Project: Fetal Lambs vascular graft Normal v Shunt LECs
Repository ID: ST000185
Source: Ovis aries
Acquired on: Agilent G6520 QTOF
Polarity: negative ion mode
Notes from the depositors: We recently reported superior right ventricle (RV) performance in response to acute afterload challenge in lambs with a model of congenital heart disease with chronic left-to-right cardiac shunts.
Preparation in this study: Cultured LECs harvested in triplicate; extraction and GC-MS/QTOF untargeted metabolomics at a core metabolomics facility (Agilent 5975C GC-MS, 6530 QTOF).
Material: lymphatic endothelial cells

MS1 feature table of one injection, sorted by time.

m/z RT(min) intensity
230.986 33.78 9.1e2
286.973 33.78 8.5e2
241.216 33.79 1.5e3
474.850 33.79 1.2e3
168.835 33.79 8.5e2
323.011 33.81 1.1e3
243.968 33.83 1.2e3
165.000 33.83 8.5e2
319.229 33.84 1.3e3
445.187 33.84 1.2e3
249.151 33.84 9.2e2
256.900 33.84 8.0e2
408.864 33.86 1.4e3
352.855 33.86 9.6e2
222.023 33.86 8.5e2
223.022 33.93 9.9e2
187.007 33.93 9.5e2
402.976 33.93 9.3e2
156.950 33.93 8.7e2
278.943 33.94 1.3e3
436.871 33.94 1.0e3
365.016 33.94 9.0e2
396.217 33.94 8.1e2
1008.028 33.96 1.0e3
173.959 33.96 1.0e3
342.962 33.96 9.6e2
440.854 33.96 8.7e2
250.017 33.98 8.5e2
305.217 33.99 1.6e3
744.950 33.99 8.7e2
297.243 33.99 8.7e2
422.848 34.01 9.4e2
434.885 34.03 1.2e3
174.955 34.03 9.5e2
295.226 34.03 9.3e2
269.248 34.03 8.5e2
256.896 34.03 8.1e2
330.984 34.04 1.0e3
424.841 34.04 8.5e2
342.958 34.04 8.3e2
468.894 34.04 8.3e2
181.004 34.06 9.0e2
220.922 34.08 8.6e2
173.955 34.08 8.1e2
292.890 34.09 1.3e3
482.943 34.09 8.5e2
323.009 34.09 8.0e2
192.883 34.11 1.3e3
867.004 34.11 1.1e3
255.020 34.11 9.3e2
486.943 34.11 8.9e2
218.925 34.13 1.1e3
286.915 34.13 8.8e2
418.886 34.13 8.4e2
414.843 34.13 8.2e2
1032.983 34.14 8.7e2
342.964 34.14 8.5e2
305.220 34.16 1.5e3
412.835 34.16 1.1e3
187.008 34.16 9.6e2
352.852 34.18 1.0e3
958.973 34.19 1.5e3
285.098 34.24 1.4e3
984.995 34.24 1.3e3
249.975 34.24 1.2e3
286.910 34.24 1.0e3
402.975 34.24 9.0e2
396.862 34.26 1.3e3
484.937 34.28 9.6e2
202.032 34.28 8.4e2
412.845 34.29 1.2e3
445.187 34.29 1.2e3
186.967 34.29 9.2e2
247.058 34.31 1.4e3
406.866 34.31 1.1e3
292.890 34.31 1.1e3
181.001 34.31 8.8e2
544.962 34.31 8.5e2
473.257 34.31 8.4e2
165.004 34.31 8.4e2
285.101 34.33 1.2e3
278.946 34.33 1.0e3
209.002 34.33 8.2e2
196.879 34.34 1.3e3
319.231 34.36 1.1e3
286.913 34.38 1.0e3
342.959 34.38 9.4e2
202.029 34.38 8.8e2
174.957 34.38 8.4e2
350.851 34.38 8.3e2
394.842 34.38 8.2e2
293.185 34.39 1.3e3
277.204 34.39 8.7e2
295.230 34.41 1.0e3
323.006 34.41 9.6e2
440.854 34.41 8.1e2
250.019 34.41 8.1e2
192.881 34.43 1.5e3
202.987 34.43 1.3e3
243.966 34.43 1.1e3
130.992 34.43 1.0e3
256.899 34.44 1.0e3
223.021 34.44 8.8e2
297.149 34.44 8.6e2
339.203 34.46 1.1e3
470.892 34.46 8.9e2
486.938 34.46 8.4e2
249.150 34.48 1.2e3
436.862 34.48 1.2e3
218.924 34.51 1.1e3
165.000 34.51 9.8e2
412.838 34.53 9.2e2
250.020 34.53 8.1e2
269.245 34.54 9.3e2
241.216 34.56 1.2e3
293.185 34.58 1.2e3
285.101 34.58 1.1e3
482.939 34.58 9.2e2
354.847 34.58 8.4e2
496.885 34.58 8.0e2
202.033 34.63 8.5e2
406.862 34.64 1.0e3
277.200 34.64 9.4e2
249.154 34.64 8.6e2
286.973 34.64 8.3e2
188.940 34.64 8.3e2
181.002 34.64 8.1e2
285.098 34.66 1.5e3
434.889 34.66 1.0e3
440.852 34.66 8.8e2
115.076 34.68 1.6e3
187.010 34.68 9.1e2
388.818 34.68 8.0e2
241.970 34.69 9.8e2
484.944 34.69 9.1e2
177.045 34.71 8.8e2
438.855 34.73 1.3e3
196.878 34.73 1.1e3
191.013 34.73 8.2e2
165.001 34.74 1.0e3
352.854 34.74 9.3e2
410.853 34.76 1.6e3
186.968 34.78 9.1e2
291.199 34.79 1.6e3
380.979 34.79 8.2e2
350.845 34.81 9.3e2
498.883 34.81 8.8e2
438.862 34.83 1.0e3
304.989 34.84 1.4e3
174.952 34.84 1.1e3
691.971 34.86 1.2e3
434.888 34.91 1.1e3
